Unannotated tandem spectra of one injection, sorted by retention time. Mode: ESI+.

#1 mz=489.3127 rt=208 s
Very strong (>50%) at m/z 133.0851, 177.1113, 472.2860, 472.7947, 480.7969, 481.3080.
Strong (15-50%) at m/z 80.0559, 89.0602, 113.0642, 117.0559, 139.0521, 142.0878, 191.1391, 195.1117, 274.1752, 297.1698, 310.1878, 408.8099, 450.2707, 456.6545, 469.7032, 489.3083.

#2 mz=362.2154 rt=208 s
Very strong (>50%) at m/z 188.1272.
Strong (15-50%) at m/z 344.2049, 362.2163.
Medium (4-15%) at m/z 137.1062, 161.0913, 167.0766, 170.1169, 181.0518, 188.1714, 189.1301, 197.1217, 215.1268, 245.1385, 273.1754, 309.2024, 326.2022, 327.2198, 343.2241, 345.1530, 345.2056, 355.1706.
Weak (<4%) at m/z 141.0943.

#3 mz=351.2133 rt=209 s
Very strong (>50%) at m/z 351.2099.
Strong (15-50%) at m/z 117.0882, 126.0893, 168.1098, 211.0930, 225.1427, 232.9285, 236.0976, 273.0966, 281.1780, 292.1977, 297.2280, 309.0509, 310.0128, 314.1603, 333.2072, 333.2832, 333.3231, 349.1681, 349.2303, 349.2758, 349.3464.

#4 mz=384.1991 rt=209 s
Very strong (>50%) at m/z 384.2030.
Strong (15-50%) at m/z 117.0860, 121.0643, 143.1181, 167.0727, 175.0727, 203.2617, 210.1126, 225.1635, 226.1460, 245.0669, 254.1306, 259.1656, 261.8383, 279.1582, 280.1821, 284.1492, 321.9777, 336.9003, 340.9150, 359.0211, 365.1567.

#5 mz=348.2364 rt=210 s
Very strong (>50%) at m/z 188.1276, 189.1270.
Strong (15-50%) at m/z 108.0914, 114.9469, 123.0828, 127.0801, 171.0948, 188.1523, 193.1258, 195.0617, 202.1013, 203.9453, 206.1433, 231.1781, 253.1238, 291.6847, 293.2112, 303.1660, 333.2157, 333.2940, 333.3194, 348.2315.

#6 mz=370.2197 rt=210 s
Very strong (>50%) at m/z 137.0573, 368.2074, 370.2217.
Strong (15-50%) at m/z 110.9728, 140.0666, 170.9726, 173.1003, 199.1167, 231.0632, 245.0918, 251.0753, 261.0797, 273.0440, 277.0927, 279.2014, 280.2187, 310.1877, 329.2164, 330.9753, 335.1912, 350.2014, 361.6550.

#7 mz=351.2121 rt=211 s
Very strong (>50%) at m/z 351.2100.
Strong (15-50%) at m/z 86.0589, 101.0585, 125.0935, 127.0779, 133.0882, 147.0811, 167.0341, 168.0814, 172.1182, 177.1357, 185.1106, 188.1263, 189.1325, 190.1372, 192.0636, 221.1042, 315.0699, 316.0128, 319.1125, 332.8840, 333.1888.

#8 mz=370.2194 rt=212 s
Very strong (>50%) at m/z 370.2193.
Medium (4-15%) at m/z 125.0512, 135.0077, 144.9695, 147.0642, 154.1237, 184.0735, 188.1305, 201.1726, 210.1091, 211.1102, 259.0888, 268.1551, 297.1560, 319.2262, 325.0204, 337.1667, 341.0985, 352.2095, 352.7133, 353.2624, 368.2016.

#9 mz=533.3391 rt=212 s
Very strong (>50%) at m/z 133.0860, 177.1107, 524.8224.
Strong (15-50%) at m/z 89.0621, 102.0660, 134.1176, 154.1509, 199.1391, 232.1342, 288.2015, 299.0609, 344.1822, 420.0724, 502.8037, 503.2273, 516.3171, 516.8222, 525.3276, 525.3502, 527.3164, 527.8185, 533.3405.

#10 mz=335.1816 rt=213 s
Very strong (>50%) at m/z 123.0453, 149.0574, 150.0630, 151.0933, 170.9778, 181.0490, 297.9104, 319.1729, 325.6874, 333.1343, 335.1767.
Strong (15-50%) at m/z 107.0769, 149.1302, 174.1297, 228.1053, 253.1396, 299.1606, 301.9350, 319.2937.
Medium (4-15%) at m/z 297.1868.

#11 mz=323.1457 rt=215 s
Very strong (>50%) at m/z 323.1465.
Medium (4-15%) at m/z 93.0694, 99.0798, 125.0334, 143.0681, 156.0796, 161.0963, 170.1133, 176.1106, 179.0351, 221.0953, 243.9789, 246.9751, 247.1376, 247.1783, 249.0822, 260.0977, 264.1240, 305.1456, 307.1874, 309.1207, 321.3359.

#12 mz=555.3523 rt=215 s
Very strong (>50%) at m/z 133.0855, 177.1073, 221.1396, 538.3173, 546.8430, 547.3414, 555.3497.
Strong (15-50%) at m/z 131.0708, 163.1212, 211.1131, 221.0835, 265.1671, 295.6856, 326.2975, 350.3018, 369.1715, 370.7354, 459.2749, 538.8448, 552.2714, 553.3390, 555.3588.

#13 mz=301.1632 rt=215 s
Very strong (>50%) at m/z 137.0605, 227.1244, 265.1442, 283.1522.
Strong (15-50%) at m/z 95.0823, 143.1418, 161.0988, 163.1166, 207.1058, 210.0659, 217.0964, 218.0142, 219.1369, 229.0280, 230.1395, 245.1447, 247.1751, 248.9473, 249.1794, 250.9462, 283.1782, 285.0949.

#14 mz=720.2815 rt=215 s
Very strong (>50%) at m/z 181.0509.
Strong (15-50%) at m/z 110.0721, 131.0845, 151.0744, 163.0780, 182.0516, 189.0915, 199.0619, 207.0601, 207.1030, 313.1024, 313.1402, 314.1073, 332.1624, 343.1013, 465.1301, 563.7057, 665.3640, 683.3785, 701.2376.
Medium (4-15%) at m/z 95.0513, 255.1171.

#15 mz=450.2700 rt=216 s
Very strong (>50%) at m/z 188.1270, 450.2679.
Strong (15-50%) at m/z 121.0774, 129.1073, 137.0969, 141.0966, 147.1003, 156.0796, 169.0984, 171.1182, 188.1622, 205.0881, 231.1236, 285.1654, 289.1168, 329.2055, 355.0244, 363.1157, 381.2082, 395.1669, 417.2779, 418.2124.

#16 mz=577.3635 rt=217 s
Very strong (>50%) at m/z 133.0857, 568.8559, 569.3513.
Strong (15-50%) at m/z 89.0596, 155.0951, 177.1120, 179.1202, 209.1334, 210.1120, 265.1631, 307.1045, 330.0512, 366.7081, 388.9908, 397.2443, 431.2527, 445.2185, 461.2538, 561.3435, 566.5411, 571.3523, 577.3710.

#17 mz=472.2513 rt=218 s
Very strong (>50%) at m/z 472.2476.
Strong (15-50%) at m/z 86.0977, 271.0605.
Medium (4-15%) at m/z 119.0473, 127.0767, 140.0713, 181.1213, 183.1065, 188.1278, 189.0942, 201.1218, 212.0906, 261.1440, 303.0829, 314.1743, 326.1360, 356.2353, 406.7785, 418.2328, 435.0468, 455.2451, 470.2864.

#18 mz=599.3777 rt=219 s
Very strong (>50%) at m/z 133.0891, 590.8520, 599.3809.
Strong (15-50%) at m/z 89.0630, 132.1039, 137.0597, 146.0943, 155.1051, 177.1134, 189.1735, 195.0645, 199.1308, 218.1434, 244.0938, 293.0784, 296.1939, 296.6833, 331.2105, 351.2104, 411.1848, 463.2328, 590.1912.

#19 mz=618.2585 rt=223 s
Very strong (>50%) at m/z 618.2602.
Strong (15-50%) at m/z 133.0505, 137.9665, 161.0938, 191.0675, 219.0839, 283.1782, 284.0654, 299.1778, 335.1006, 349.1159, 377.2054, 380.2617, 392.0354, 431.2279, 442.1450, 455.0923, 488.1923, 529.1367, 553.1547, 603.3270.
Medium (4-15%) at m/z 337.1521.

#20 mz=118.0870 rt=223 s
Very strong (>50%) at m/z 118.0854.
Strong (15-50%) at m/z 117.0709.

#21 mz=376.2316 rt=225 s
Very strong (>50%) at m/z 188.1241, 206.1341, 376.2294.
Strong (15-50%) at m/z 121.0401, 121.0970, 125.0956, 141.0163, 155.0703, 167.1445, 188.1549, 207.1000, 228.1653, 247.1031, 261.1792, 274.0631, 339.1735, 343.1685, 343.2091, 358.1588, 358.2200, 359.1979, 360.2914.

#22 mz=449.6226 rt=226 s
Very strong (>50%) at m/z 80.9476, 133.0877, 146.0932, 177.1147, 209.1506, 215.0187, 223.1365, 224.0937, 243.1541, 269.1553, 290.1926, 358.1588, 365.1793, 373.2159, 377.2632, 390.2621, 393.1815, 395.2339, 395.3091, 414.1729, 431.2227, 438.2701.

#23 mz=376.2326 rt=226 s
Very strong (>50%) at m/z 188.1283, 376.2316.
Strong (15-50%) at m/z 189.1323, 358.2218.
Medium (4-15%) at m/z 170.1166, 206.1407, 359.2224, 360.2339.
Weak (<4%) at m/z 102.0532, 103.0749, 141.0376, 141.1179, 187.8170, 190.1500, 199.1420, 228.1637, 230.8397, 246.1719, 255.1647, 277.1754, 339.1753, 340.2101.

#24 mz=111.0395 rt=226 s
Very strong (>50%) at m/z 87.0076, 88.0230, 97.0267, 99.0141.

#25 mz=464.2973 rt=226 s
Very strong (>50%) at m/z 108.8512, 111.0671, 117.0881, 133.0862, 171.1052, 177.1125, 188.1032, 221.1209, 232.1342, 243.1567, 427.2699, 430.1528, 452.9527.
Strong (15-50%) at m/z 89.0630, 102.0702, 131.0765, 177.7818, 212.1311, 245.1398, 265.1232, 281.1146, 351.1768.

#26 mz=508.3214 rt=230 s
Very strong (>50%) at m/z 177.1113, 243.1519, 496.9899.
Strong (15-50%) at m/z 89.0621, 99.0442, 102.0642, 124.0838, 133.0847, 133.1156, 171.1129, 188.1304, 196.1181, 220.1179, 221.1351, 245.0730, 252.1631, 308.1847, 320.6733, 363.0816, 429.2980, 458.6998, 504.3114.

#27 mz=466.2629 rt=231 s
Very strong (>50%) at m/z 140.0673, 245.1380, 287.1427.
Strong (15-50%) at m/z 123.0829, 139.0450, 166.0976, 171.0973, 189.1105, 213.8689, 227.1282, 246.1346, 266.0043, 295.1409, 307.1934, 365.1414, 405.9889, 407.2035, 429.2115, 431.2141, 450.3506, 452.2806, 463.2283.

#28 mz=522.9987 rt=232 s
Very strong (>50%) at m/z 89.0608, 133.0853, 177.1095, 221.1367, 517.6649.
Strong (15-50%) at m/z 80.0559, 131.0708, 163.1136, 204.2122, 244.1621, 277.1986, 285.8473, 292.8504, 335.0929, 344.2227, 359.2282, 380.8939, 468.2437, 480.4618, 483.2721, 507.5037, 513.0004.

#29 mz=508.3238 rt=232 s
Very strong (>50%) at m/z 133.0848.
Strong (15-50%) at m/z 87.0410, 89.0614, 102.0680, 103.0466, 134.0923, 155.1008, 177.1144, 179.0431, 197.0826, 199.1237, 201.1218, 217.0788, 222.1518, 229.0972, 232.1251, 243.1536, 270.8409, 298.0476, 363.7448, 429.2858, 505.2403.

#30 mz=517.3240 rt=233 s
Very strong (>50%) at m/z 215.1265.
Strong (15-50%) at m/z 89.0638, 109.1500, 114.1044, 124.0772, 133.0861, 151.1153, 177.1068, 178.1160, 199.1251, 209.0903, 217.1199, 221.1318, 266.1633, 276.1768, 288.8972, 309.1836, 401.2284, 497.2958, 498.2985, 515.3420, 515.4031.

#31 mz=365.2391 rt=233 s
Very strong (>50%) at m/z 305.2077.
Strong (15-50%) at m/z 305.2773, 306.2054.
Medium (4-15%) at m/z 99.0481, 101.0604, 137.0898, 153.1282, 162.0666, 171.1025, 180.0899, 193.1256, 212.0991, 245.9576, 299.0126, 303.1969, 306.2298, 307.2220, 319.0022, 319.1904, 341.2451, 346.2393, 349.1959.

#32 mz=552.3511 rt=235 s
Very strong (>50%) at m/z 133.0844, 177.1116, 221.1372, 235.8194, 243.1494, 274.1748, 322.1913.
Strong (15-50%) at m/z 102.0686, 124.0840, 143.1084, 157.1068, 219.1190, 265.1650, 271.0926, 294.1442, 305.8687, 483.0705, 507.2885, 519.0013, 527.4948, 546.6727, 547.0020.

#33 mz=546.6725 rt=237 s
Very strong (>50%) at m/z 127.0772, 177.1117, 185.0726, 199.1250, 221.1355, 265.1554, 269.0998.
Strong (15-50%) at m/z 107.0645, 109.1043, 111.0733, 146.0918, 195.1393, 250.2159, 251.1224, 257.1149, 301.0994, 309.2004, 397.2322, 403.0739, 460.9932, 521.1550, 525.9812.

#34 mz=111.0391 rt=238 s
Very strong (>50%) at m/z 79.0222.
Strong (15-50%) at m/z 99.0125.

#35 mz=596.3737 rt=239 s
Very strong (>50%) at m/z 133.0874.
Strong (15-50%) at m/z 102.0642, 155.1053, 159.0240, 164.0976, 177.1113, 181.9060, 207.0773, 243.1598, 245.1416, 270.8541, 273.1754, 287.1732, 296.0946, 323.0916, 383.7509, 399.1327, 405.7447, 516.2701, 553.3980, 564.3055, 596.3730.

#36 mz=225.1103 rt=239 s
Very strong (>50%) at m/z 225.1070.
Strong (15-50%) at m/z 134.0117, 141.9575, 162.0262, 189.1598, 199.9254.
Medium (4-15%) at m/z 151.9375.

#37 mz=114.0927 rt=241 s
Very strong (>50%) at m/z 114.0930.
Strong (15-50%) at m/z 108.3872.
Medium (4-15%) at m/z 112.0203.

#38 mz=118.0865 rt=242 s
Very strong (>50%) at m/z 118.0875.
Strong (15-50%) at m/z 116.9656.

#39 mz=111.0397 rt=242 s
Very strong (>50%) at m/z 87.0002, 88.0211, 96.0248, 97.0268.

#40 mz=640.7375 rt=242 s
Very strong (>50%) at m/z 133.0857, 177.1105, 199.1204, 634.7208, 635.3971, 638.2295.
Strong (15-50%) at m/z 87.0418, 97.0405, 115.0749, 155.0972, 178.1187, 210.1236, 251.1542, 265.1686, 327.2068, 411.2896, 617.5858, 627.5408, 629.3924, 634.3819, 639.2279, 640.7299.

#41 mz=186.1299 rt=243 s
Very strong (>50%) at m/z 93.0367, 123.0805, 163.1138, 168.9640, 181.1282, 182.1232, 186.1335.
Strong (15-50%) at m/z 99.0600, 109.0732, 143.9969, 153.0593, 164.1128, 178.9340.
Medium (4-15%) at m/z 182.0105.

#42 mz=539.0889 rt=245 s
Very strong (>50%) at m/z 131.0662, 133.0842, 173.1146, 177.1107, 199.1306, 221.1425, 243.1483.
Strong (15-50%) at m/z 89.0608, 102.0672, 111.0466, 123.0430, 124.0838, 146.0906, 175.0977, 222.1339, 327.2030, 429.2650, 501.7921, 510.5223, 531.3199, 537.2744, 537.3235.

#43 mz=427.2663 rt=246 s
Very strong (>50%) at m/z 427.2656.
Strong (15-50%) at m/z 87.0447, 110.0783, 111.0713, 134.0900, 140.0665, 149.0622, 153.1012, 159.1443, 162.0971, 173.0977, 179.1416, 181.1213, 242.1441, 244.8958, 254.1433, 259.1944, 290.1894, 300.1862, 311.1794, 349.1680, 409.2882.

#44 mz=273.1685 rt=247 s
Very strong (>50%) at m/z 95.0843, 107.0852, 109.0878, 155.9529, 159.1192, 163.1085, 167.1240, 175.1122, 199.1307, 213.2095, 217.1374, 220.2094, 232.1312, 236.2075, 249.1073, 257.1565.
Strong (15-50%) at m/z 125.0957, 197.1496.
Medium (4-15%) at m/z 194.0606.

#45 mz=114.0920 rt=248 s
Very strong (>50%) at m/z 114.0926.
Weak (<4%) at m/z 105.3681.

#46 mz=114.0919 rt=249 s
Very strong (>50%) at m/z 114.0909.
Weak (<4%) at m/z 83.0285.

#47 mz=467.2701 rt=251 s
Very strong (>50%) at m/z 467.2718.
Strong (15-50%) at m/z 102.0662, 121.0425, 133.0849, 139.0544, 155.1125, 191.0978, 209.0788, 265.2074, 293.2102, 314.8618, 341.3079, 413.2310, 417.2333.
Medium (4-15%) at m/z 89.0582, 147.1028, 177.1119, 223.1396, 227.1306, 389.2340, 395.2856, 415.2905.

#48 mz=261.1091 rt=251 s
Very strong (>50%) at m/z 215.1149, 261.1065.
Strong (15-50%) at m/z 97.0991, 123.0827, 126.0959, 136.0607, 177.0139, 181.1185, 189.1269, 208.0882, 218.9279, 218.9632, 227.1274, 242.1192, 244.2396, 245.1508.
Medium (4-15%) at m/z 161.1265, 245.2784.

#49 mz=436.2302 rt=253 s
Very strong (>50%) at m/z 436.2278.
Strong (15-50%) at m/z 89.0611, 137.0643, 157.0820, 166.1565, 178.1265, 179.1096, 188.1331, 189.1160, 213.1108, 219.0603, 222.1429, 226.9867, 231.1206, 241.1366, 246.1448, 310.7831, 324.1715, 402.2124, 417.2656, 417.9684, 434.2881.

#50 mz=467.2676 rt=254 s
Very strong (>50%) at m/z 253.1712, 429.2816, 449.2368, 449.2781, 467.2735.
Strong (15-50%) at m/z 157.1169, 163.1135, 176.0789, 176.1132, 185.1051, 187.1066, 189.0914, 209.0759, 261.1071, 268.1258, 287.1798, 293.2144, 389.2143, 448.6984, 463.7077, 465.2231, 465.2801.

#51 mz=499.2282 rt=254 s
Very strong (>50%) at m/z 261.1086.
Strong (15-50%) at m/z 80.0523, 89.0614, 99.0442, 133.0893, 146.0966, 150.0541, 167.1035, 173.1238, 177.1119, 199.0971, 215.1297, 227.1785, 255.1171, 262.1189, 275.0877, 427.2289, 428.2979, 436.7941, 446.1923, 447.2301, 491.8051.

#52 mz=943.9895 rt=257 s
Very strong (>50%) at m/z 404.4843, 943.9877.
Strong (15-50%) at m/z 104.1047, 246.1449, 268.0249, 268.1617, 279.2047, 282.1555, 312.1128, 351.1656, 355.1855, 373.1239, 375.1042, 384.1521, 446.1251, 507.2847, 521.2552, 557.1736, 661.2068, 766.0682, 834.9992, 937.6456.

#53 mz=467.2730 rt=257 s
Very strong (>50%) at m/z 117.0860, 125.0312, 135.0793, 141.0895, 165.0843, 177.1172, 223.1337, 245.1354, 247.0408, 257.0768, 272.1643, 277.1424, 277.1754, 298.1575, 321.1150, 351.1889, 355.2492, 441.2886, 448.2607, 449.2615, 450.1947, 465.2588.

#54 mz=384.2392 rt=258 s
Very strong (>50%) at m/z 93.0751, 114.0959, 133.1019, 142.0333, 175.1122, 179.1016, 223.1366, 237.1434, 247.1783, 253.1586, 257.0832, 257.1884, 283.1548, 327.1672, 338.1713, 347.2427, 349.1940, 357.2528, 367.0052, 367.1665, 367.2871, 384.2348.

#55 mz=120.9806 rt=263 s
Very strong (>50%) at m/z 79.0179, 88.0311, 97.0287, 102.9720.

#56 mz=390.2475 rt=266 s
Very strong (>50%) at m/z 188.1282.
Strong (15-50%) at m/z 110.0659, 114.0918, 121.0665, 130.0601, 135.1164, 147.0667, 156.0524, 189.1299, 206.1362, 228.1595, 241.1832, 249.1075, 260.1877, 291.1148, 303.1281, 311.1129, 344.1972, 347.1614, 357.2079, 372.2336, 390.2500.

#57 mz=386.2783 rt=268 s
Very strong (>50%) at m/z 386.2785.
Strong (15-50%) at m/z 139.0733, 142.0571, 155.1027, 182.0939, 205.1509, 211.0266, 250.1471, 261.0767, 269.1752, 274.1687, 281.1748, 282.2467, 285.1690, 289.1407, 293.2147, 295.1173, 306.2233, 319.2264, 350.1979, 350.2277, 360.2541.

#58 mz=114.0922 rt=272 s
Very strong (>50%) at m/z 114.0914.
Strong (15-50%) at m/z 113.0262.
Medium (4-15%) at m/z 113.9644, 114.1151.

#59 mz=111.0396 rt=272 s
Very strong (>50%) at m/z 87.0058, 88.0228, 97.0268, 99.0137.
Strong (15-50%) at m/z 79.0188.

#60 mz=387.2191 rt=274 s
Very strong (>50%) at m/z 82.9451, 95.0862, 107.0830, 132.0558, 177.1621, 189.1078, 348.8447, 372.1912, 387.2152.
Strong (15-50%) at m/z 128.0680, 149.0937, 195.1143, 203.1255, 270.2458, 312.1268, 313.1918, 319.2332, 337.2396, 350.1551, 370.2149, 385.1969, 385.2515.

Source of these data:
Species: Homo sapiens
MS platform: maXis
Method: C18 positive ESI, maXis Q-TOF
Material: skin swab, Face
Clinical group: healthy
Time: week 5.5
Treatment: common beauty products applied
Study: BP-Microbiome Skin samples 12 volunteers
